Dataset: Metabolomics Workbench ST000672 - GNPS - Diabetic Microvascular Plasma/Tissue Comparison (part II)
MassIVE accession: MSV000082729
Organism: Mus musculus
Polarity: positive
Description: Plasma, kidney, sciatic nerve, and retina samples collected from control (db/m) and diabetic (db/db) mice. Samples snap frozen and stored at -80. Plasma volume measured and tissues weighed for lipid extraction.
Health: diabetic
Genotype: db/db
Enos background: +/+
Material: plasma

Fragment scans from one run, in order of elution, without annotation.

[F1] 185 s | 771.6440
peaks = {244.188: 10.3, 329.248: 16.0, 413.272: 11.1, 427.297: 10.0, 462.265: 22.3, 480.278: 65.9, 487.215: 20.0, 607.486: 7.5, 619.500: 12.1, 629.458: 8.4, 637.545: 21.5, 651.486: 10.9, 711.453: 23.1, 711.484: 100.0, 711.545: 9.5, 711.574: 15.4, 754.523: 46.3, 754.559: 14.2}

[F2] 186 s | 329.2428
peaks = {80.975: 1.1, 97.066: 0.6, 98.984: 17.4, 174.992: 6.6, 176.988: 3.0, 247.230: 1.3, 251.003: 5.6, 252.984: 1.0, 252.997: 5.7, 255.114: 1.0, 266.204: 1.0, 312.175: 2.9, 329.241: 100.0}

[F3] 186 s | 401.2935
peaks = {88.112: 12.3, 137.125: 27.3, 165.092: 7.2, 178.165: 10.0, 274.265: 15.5, 291.274: 12.7, 292.272: 53.6, 309.210: 13.1, 312.302: 19.8, 318.187: 30.0, 323.226: 100.0, 341.092: 20.7, 343.201: 10.4, 366.310: 71.0, 384.142: 7.3, 384.273: 18.3, 384.320: 43.9, 401.297: 29.1}

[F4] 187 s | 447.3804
peaks = {308.254: 1.6, 310.216: 4.6, 313.197: 8.5, 327.218: 16.9, 374.311: 5.1, 387.232: 8.8, 387.246: 1.2, 391.238: 1.8, 447.384: 100.0}

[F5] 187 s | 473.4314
peaks = {57.073: 3.1, 59.065: 10.4, 88.115: 27.9, 301.144: 7.1, 310.214: 4.8, 369.189: 5.2, 413.265: 100.0, 413.305: 8.3, 415.286: 24.9}

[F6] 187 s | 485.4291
peaks = {100.112: 8.9, 244.188: 6.5, 307.248: 19.7, 323.226: 54.2, 324.229: 100.0, 365.252: 9.9, 365.288: 16.4, 367.264: 5.5, 383.241: 7.1, 384.248: 31.5, 384.287: 12.7, 425.213: 8.0, 425.251: 7.5, 425.306: 14.2, 425.337: 14.8, 449.280: 8.8, 467.393: 4.5, 485.425: 39.8}

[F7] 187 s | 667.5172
peaks = {309.211: 24.9, 323.225: 19.1, 327.214: 0.6, 383.246: 4.3, 415.272: 1.2, 607.497: 14.2, 665.409: 0.6, 667.518: 100.0}

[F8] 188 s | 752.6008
peaks = {149.021: 4.4, 221.174: 26.8, 249.215: 4.2, 250.180: 19.7, 266.173: 12.0, 294.164: 4.0, 362.305: 11.5, 367.279: 10.7, 391.287: 15.1, 406.300: 2.9, 407.246: 3.2, 407.317: 3.4, 408.307: 100.0, 468.225: 10.6, 689.496: 5.0, 692.475: 3.5, 692.519: 11.6, 752.594: 13.7}

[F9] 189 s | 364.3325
peaks = {57.073: 3.8, 71.087: 2.9, 137.135: 2.2, 149.022: 2.2, 253.255: 5.0, 254.254: 4.4, 255.259: 15.4, 273.262: 2.5, 273.280: 2.9, 281.168: 2.7, 323.225: 34.0, 327.296: 7.0, 328.294: 2.0, 329.295: 100.0, 347.305: 58.0, 364.333: 19.0}

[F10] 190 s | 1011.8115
peaks = {309.208: 8.1, 383.246: 2.9, 635.494: 3.7, 653.500: 3.6, 667.518: 100.0, 727.537: 14.4, 1011.809: 97.5}

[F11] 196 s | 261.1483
peaks = {98.976: 100.0, 99.980: 34.1, 140.003: 37.4, 141.004: 25.2, 158.996: 37.0, 159.028: 23.5, 159.993: 20.5, 160.037: 20.5, 201.052: 8.6, 201.065: 17.2, 220.088: 12.0, 227.160: 27.4, 244.185: 41.1}

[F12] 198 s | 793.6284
peaks = {206.151: 2.9, 220.167: 6.6, 221.175: 43.5, 222.182: 3.1, 248.162: 2.9, 249.171: 4.5, 250.178: 36.1, 266.174: 17.0, 294.166: 4.2, 362.304: 16.0, 391.286: 4.1, 408.307: 100.0, 776.601: 3.0, 793.625: 66.5}

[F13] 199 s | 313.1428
peaks = {91.055: 61.1, 119.083: 2.3, 121.029: 2.4, 149.022: 100.0, 165.166: 5.5, 205.093: 16.2, 295.297: 11.1, 296.203: 9.3}

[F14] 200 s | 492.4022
peaks = {100.116: 4.6, 101.116: 3.2, 102.129: 100.0, 251.050: 3.1, 307.111: 8.9, 363.169: 13.6, 391.277: 2.7, 419.230: 8.8, 432.244: 7.8, 475.294: 18.3, 490.843: 2.0, 492.400: 58.2}

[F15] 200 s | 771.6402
peaks = {173.133: 4.2, 228.189: 19.4, 244.196: 15.0, 301.144: 5.6, 381.310: 6.3, 381.377: 12.5, 413.265: 100.0, 482.315: 28.1, 711.459: 17.1, 754.555: 17.6, 771.633: 13.3}

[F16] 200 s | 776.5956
peaks = {113.130: 6.1, 149.020: 22.1, 149.028: 7.0, 167.038: 13.8, 184.079: 7.7, 261.145: 9.2, 385.245: 8.4, 391.287: 100.0, 591.338: 10.4, 672.366: 14.8}

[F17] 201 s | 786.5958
peaks = {125.006: 2.6, 184.072: 28.0, 311.297: 2.4, 723.440: 2.1, 768.481: 2.2, 786.600: 100.0}

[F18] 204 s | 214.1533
peaks = {88.109: 6.7, 113.038: 50.1, 127.086: 51.7, 131.081: 4.1, 155.080: 57.4, 155.093: 33.5, 172.986: 33.0, 197.130: 100.0}

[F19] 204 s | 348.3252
peaks = {69.075: 2.9, 86.093: 8.7, 88.115: 3.3, 98.985: 26.0, 100.108: 2.3, 100.117: 3.5, 112.084: 9.9, 113.058: 6.8, 174.991: 11.6, 176.989: 17.1, 252.993: 7.4, 254.999: 5.6, 265.156: 3.8, 266.240: 1.9, 313.223: 14.5, 331.001: 55.8, 331.244: 6.4, 348.327: 100.0}

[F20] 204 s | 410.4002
peaks = {88.113: 99.9, 102.131: 4.1, 140.103: 19.1, 149.023: 59.0, 150.027: 53.5, 151.029: 38.3, 168.036: 5.3, 169.032: 6.6, 207.109: 4.4, 262.980: 5.0, 280.164: 13.7, 281.164: 5.1, 350.249: 31.8, 393.290: 100.0, 393.327: 22.3, 393.357: 16.2, 395.366: 6.1, 410.401: 59.0}

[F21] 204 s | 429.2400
peaks = {57.072: 2.6, 59.065: 2.7, 411.287: 3.5, 429.240: 100.0}

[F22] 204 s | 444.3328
peaks = {59.063: 47.4, 59.069: 18.7, 88.111: 15.0, 89.064: 6.7, 102.133: 3.6, 217.966: 36.7, 233.155: 16.3, 277.224: 41.4, 315.188: 63.0, 324.248: 19.2, 325.312: 38.4, 384.012: 7.0, 409.317: 43.1, 427.230: 22.0, 427.298: 47.2, 427.329: 22.0, 427.370: 22.0, 444.331: 100.0}

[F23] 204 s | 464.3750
peaks = {74.098: 100.0, 88.110: 7.3, 88.116: 19.3, 171.144: 7.7, 207.079: 5.6, 223.065: 5.8, 312.994: 6.9, 324.987: 7.1, 326.970: 17.7, 341.010: 10.8, 343.013: 18.1, 363.248: 14.9, 429.305: 8.1, 447.119: 12.4}

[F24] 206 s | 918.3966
peaks = {649.211: 6.7, 729.264: 2.3, 767.289: 20.1, 783.277: 3.7, 807.319: 50.9, 901.359: 100.0, 918.392: 37.2}

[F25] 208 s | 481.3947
peaks = {59.062: 9.5, 88.114: 42.8, 89.118: 30.5, 90.120: 10.2, 100.113: 12.0, 256.997: 3.4, 301.001: 8.9, 389.234: 15.2, 413.247: 20.9, 421.194: 18.4, 448.275: 11.8, 464.376: 11.1, 481.390: 100.0}

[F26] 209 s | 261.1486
peaks = {82.996: 10.6, 98.976: 100.0, 99.018: 2.3, 99.980: 27.5, 139.999: 33.0, 141.001: 20.7, 141.038: 12.4, 158.996: 27.8, 159.030: 16.1, 159.999: 32.3, 160.021: 2.9, 160.037: 16.1, 160.051: 14.7, 177.075: 9.3, 200.032: 16.4, 201.062: 13.2}

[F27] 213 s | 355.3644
peaks = {88.111: 26.4, 123.114: 29.6, 165.068: 69.5, 242.111: 46.1, 255.133: 60.4, 268.156: 38.8, 294.966: 81.5, 295.198: 95.5, 296.147: 40.8, 296.209: 25.5, 299.168: 100.0, 310.312: 65.3, 337.263: 32.7, 337.323: 43.6, 337.360: 38.1, 338.245: 27.3, 338.317: 39.5, 338.335: 38.2}

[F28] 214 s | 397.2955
peaks = {59.070: 5.1, 88.077: 5.5, 88.113: 100.0, 155.031: 37.4, 173.041: 31.2, 216.958: 4.9, 257.115: 9.3, 285.165: 30.3, 337.224: 21.4, 380.297: 6.5, 397.301: 94.0}

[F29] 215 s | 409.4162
peaks = {57.072: 2.2, 71.089: 2.9, 83.085: 2.2, 100.112: 13.0, 113.135: 2.6, 122.034: 2.6, 149.022: 100.0, 150.026: 50.3, 167.033: 12.6, 168.036: 5.6, 261.152: 2.4, 262.148: 3.3, 279.158: 3.7, 280.160: 8.1, 349.258: 4.0, 391.275: 2.4, 392.287: 70.6, 409.420: 12.4}

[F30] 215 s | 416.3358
peaks = {88.113: 81.3, 97.067: 4.9, 99.046: 4.9, 111.116: 1.7, 115.074: 5.3, 157.082: 28.4, 184.073: 6.7, 199.083: 4.6, 239.228: 20.3, 255.192: 2.6, 333.162: 27.0, 381.295: 19.2, 381.331: 20.8, 398.296: 6.6, 399.248: 36.1, 399.298: 19.7, 399.339: 65.6, 416.339: 100.0}

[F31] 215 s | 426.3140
peaks = {88.114: 2.6, 225.086: 2.2, 243.101: 18.3, 257.115: 2.4, 258.124: 6.5, 299.162: 22.7, 314.188: 46.2, 355.227: 17.6, 370.249: 100.0, 409.361: 2.1, 426.312: 36.0}

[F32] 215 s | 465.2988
peaks = {59.064: 7.6, 74.098: 41.4, 332.285: 13.4, 363.227: 9.4, 391.209: 14.6, 391.232: 36.5, 409.241: 9.9, 412.384: 10.0, 417.274: 24.4, 420.995: 5.0, 430.087: 22.9, 430.102: 30.6, 432.293: 100.0, 432.317: 10.2, 432.332: 15.3}

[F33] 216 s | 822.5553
peaks = {184.073: 11.4, 650.434: 1.9, 662.437: 12.4, 676.440: 1.2, 676.463: 1.5, 706.473: 1.1, 804.535: 1.0, 822.545: 100.0}

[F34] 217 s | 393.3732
peaks = {57.073: 3.1, 71.088: 4.8, 113.132: 2.9, 121.027: 2.3, 122.030: 2.8, 149.023: 99.3, 150.026: 100.0, 151.028: 61.8, 167.033: 13.6, 168.038: 12.4, 169.037: 10.0, 262.154: 2.0, 279.158: 2.3, 280.163: 7.1, 281.163: 9.1, 348.326: 2.1, 376.260: 7.5, 393.370: 11.4}

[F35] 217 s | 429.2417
peaks = {88.113: 1.2, 89.115: 0.5, 103.127: 0.7, 184.075: 0.9, 295.197: 1.7, 411.011: 1.3, 429.241: 100.0}

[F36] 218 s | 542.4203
peaks = {88.114: 3.7, 100.113: 17.2, 196.973: 3.3, 225.008: 5.2, 235.029: 3.6, 253.025: 2.8, 313.193: 6.2, 314.191: 3.6, 370.260: 5.2, 381.299: 4.1, 410.322: 4.1, 477.303: 2.6, 482.242: 4.3, 483.239: 2.9, 507.333: 17.7, 525.349: 2.3, 525.428: 2.3, 542.420: 100.0}

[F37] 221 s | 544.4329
peaks = {88.113: 31.3, 154.119: 10.4, 167.992: 3.5, 173.093: 2.7, 184.072: 16.1, 224.001: 1.9, 224.021: 7.3, 227.082: 7.6, 363.256: 2.4, 364.252: 6.6, 369.244: 2.4, 413.267: 4.2, 424.285: 4.0, 482.224: 7.9, 482.249: 6.4, 484.280: 2.8, 526.327: 1.9, 544.433: 100.0}

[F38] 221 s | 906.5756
peaks = {184.072: 12.6, 578.377: 0.6, 622.407: 10.4, 646.439: 0.9, 662.449: 0.5, 668.420: 2.7, 674.438: 6.5, 682.403: 0.5, 688.444: 1.2, 717.463: 1.2, 746.439: 0.8, 872.582: 0.6, 888.556: 5.7, 906.568: 100.0}

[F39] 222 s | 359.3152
peaks = {57.073: 5.2, 59.064: 5.1, 88.115: 7.0, 102.129: 3.5, 240.990: 5.2, 254.992: 3.6, 256.964: 7.6, 267.266: 5.7, 271.124: 3.7, 276.134: 4.7, 299.040: 8.5, 299.068: 7.8, 341.297: 14.8, 341.313: 28.8, 342.098: 97.3, 342.160: 5.2, 342.311: 4.2, 359.312: 100.0}

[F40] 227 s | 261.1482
peaks = {54.987: 3.3, 82.993: 2.0, 98.977: 100.0, 99.980: 24.2, 140.005: 34.9, 141.000: 2.6, 141.010: 10.6, 141.042: 21.2, 159.006: 14.1, 159.034: 38.0, 160.034: 11.3, 160.039: 19.3, 201.032: 9.5, 201.056: 25.3, 201.110: 9.5, 219.120: 3.3, 242.924: 13.9}

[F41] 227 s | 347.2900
peaks = {59.065: 4.2, 84.094: 3.3, 98.985: 28.4, 226.975: 13.7, 252.018: 5.8, 270.150: 6.0, 288.167: 6.2, 302.966: 9.5, 330.005: 36.4, 330.035: 6.6, 347.288: 100.0}

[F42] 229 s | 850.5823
peaks = {184.073: 19.9, 664.454: 4.5, 714.475: 1.9, 732.447: 1.7, 744.484: 3.0, 762.494: 1.1, 782.588: 1.5, 790.434: 1.0, 791.475: 2.0, 798.556: 7.1, 799.579: 1.9, 800.553: 1.0, 814.535: 1.6, 814.574: 3.9, 816.559: 4.8, 816.587: 3.7, 832.567: 10.7, 850.575: 100.0}

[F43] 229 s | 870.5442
peaks = {184.071: 12.0, 700.461: 2.0, 752.454: 1.4, 766.495: 3.5, 777.511: 1.4, 810.532: 5.8, 852.500: 1.1, 852.536: 9.6, 852.565: 5.6, 870.552: 100.0}

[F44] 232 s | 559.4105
peaks = {59.064: 11.2, 169.135: 7.4, 370.255: 2.8, 374.236: 2.8, 379.283: 3.2, 397.306: 2.9, 413.261: 10.8, 439.143: 3.1, 439.199: 10.0, 439.307: 9.2, 445.983: 4.7, 486.387: 3.6, 499.145: 3.3, 499.296: 7.4, 523.491: 3.4, 524.404: 2.5, 542.399: 3.4, 559.412: 100.0}

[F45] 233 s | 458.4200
peaks = {88.113: 19.5, 121.104: 7.8, 156.036: 6.3, 173.038: 11.1, 285.174: 10.3, 286.174: 9.2, 338.186: 14.9, 339.327: 38.7, 346.948: 11.4, 397.295: 7.4, 397.312: 8.1, 398.296: 100.0, 423.348: 12.5, 423.377: 13.9, 441.303: 14.2, 441.375: 29.9, 441.424: 14.9, 458.427: 22.5}

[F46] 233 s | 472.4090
peaks = {59.063: 17.6, 88.113: 7.0, 102.130: 3.6, 203.071: 14.8, 203.088: 3.1, 259.131: 6.0, 259.145: 4.9, 301.144: 2.7, 302.143: 3.8, 315.188: 23.2, 371.247: 5.4, 413.264: 15.7, 413.277: 7.4, 414.269: 59.6, 419.415: 2.5, 427.306: 6.1, 437.339: 5.8, 472.406: 100.0}

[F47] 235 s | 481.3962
peaks = {88.113: 53.0, 89.115: 14.9, 256.998: 12.6, 361.085: 5.0, 362.025: 5.0, 464.431: 28.3, 481.400: 100.0}

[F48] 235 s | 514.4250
peaks = {83.087: 1.4, 88.114: 54.6, 133.061: 5.1, 153.094: 5.5, 191.175: 4.1, 240.940: 6.9, 328.199: 5.4, 413.254: 10.1, 413.275: 38.8, 454.281: 9.5, 479.376: 3.3, 479.441: 3.3, 514.432: 100.0}

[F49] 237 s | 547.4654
peaks = {209.126: 2.0, 292.202: 4.7, 512.420: 2.1, 530.434: 100.0, 547.467: 33.6}

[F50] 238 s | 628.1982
peaks = {73.047: 11.4, 207.037: 13.9, 223.062: 25.3, 238.160: 7.7, 266.997: 31.0, 281.048: 32.9, 297.071: 6.9, 341.011: 25.5, 355.070: 99.4, 355.097: 11.3, 371.100: 100.0, 371.128: 6.4, 429.083: 30.0, 445.123: 31.6, 446.980: 8.4, 568.291: 7.1, 593.144: 9.7, 628.192: 96.7}

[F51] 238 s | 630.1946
peaks = {73.046: 9.7, 100.111: 5.7, 223.062: 26.8, 267.001: 30.8, 281.052: 19.0, 342.030: 8.7, 343.029: 10.5, 355.068: 49.8, 356.074: 8.9, 357.072: 10.7, 371.102: 27.2, 372.109: 30.9, 373.090: 38.2, 373.111: 10.9, 431.076: 29.4, 447.109: 17.9, 531.434: 100.0, 595.148: 32.2}

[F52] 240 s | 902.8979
peaks = {689.242: 2.5, 767.290: 5.8, 768.292: 6.1, 807.321: 3.9, 808.324: 4.7, 885.367: 56.2, 886.370: 100.0, 887.373: 3.6}

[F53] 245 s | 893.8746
peaks = {649.179: 2.6, 649.203: 2.4, 767.284: 19.0, 806.562: 4.7, 807.299: 3.8, 807.331: 2.4, 833.509: 2.4, 885.374: 100.0, 886.362: 17.2, 886.410: 7.2}

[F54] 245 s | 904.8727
peaks = {691.255: 2.8, 767.290: 4.0, 768.288: 3.1, 769.295: 7.3, 770.295: 4.0, 807.324: 2.9, 809.325: 5.5, 810.328: 3.3, 885.367: 48.0, 886.371: 18.3, 887.373: 94.8, 888.376: 100.0, 889.382: 2.9, 902.387: 2.5, 904.872: 11.9}

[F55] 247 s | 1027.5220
peaks = {143.118: 14.2, 143.154: 100.0, 886.376: 5.4, 907.313: 6.6, 907.349: 11.2, 908.364: 6.0, 967.352: 39.5, 967.400: 2.8, 983.313: 3.4, 986.321: 6.0}

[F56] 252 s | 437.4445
peaks = {88.113: 26.5, 149.024: 80.4, 150.026: 36.9, 167.033: 14.5, 168.037: 8.5, 241.124: 8.5, 261.150: 5.0, 269.114: 7.1, 279.160: 9.5, 280.164: 11.2, 338.344: 4.5, 350.345: 7.5, 377.277: 5.3, 377.327: 7.1, 377.359: 10.3, 391.290: 11.9, 392.288: 100.0, 437.446: 30.1}

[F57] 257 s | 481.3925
peaks = {83.090: 6.7, 88.114: 100.0, 89.116: 48.8, 225.069: 7.0, 256.997: 18.1, 282.049: 41.1, 311.200: 5.5, 371.113: 9.0, 373.111: 18.8, 373.966: 10.5, 379.301: 9.1, 394.247: 6.2, 407.215: 6.3, 413.281: 6.3, 421.040: 9.6, 421.218: 6.4, 445.410: 6.6, 463.418: 26.8}

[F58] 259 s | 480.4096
peaks = {88.113: 100.0, 89.117: 31.0, 90.121: 5.0, 207.035: 2.0, 223.062: 2.1, 281.048: 2.6, 283.051: 3.9, 299.073: 2.1, 355.067: 2.3, 357.069: 2.9, 373.101: 7.1, 463.423: 4.2}

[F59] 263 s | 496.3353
peaks = {86.103: 2.5, 88.114: 2.9, 104.109: 4.8, 184.076: 23.5, 283.183: 3.4, 374.271: 9.1, 376.290: 46.5, 376.324: 2.6, 414.264: 8.3, 414.277: 4.1, 436.310: 100.0, 479.387: 5.9, 479.445: 8.9, 496.335: 62.6}

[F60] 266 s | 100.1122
peaks = {53.044: 5.2, 55.057: 100.0, 83.087: 79.8, 100.114: 96.3}
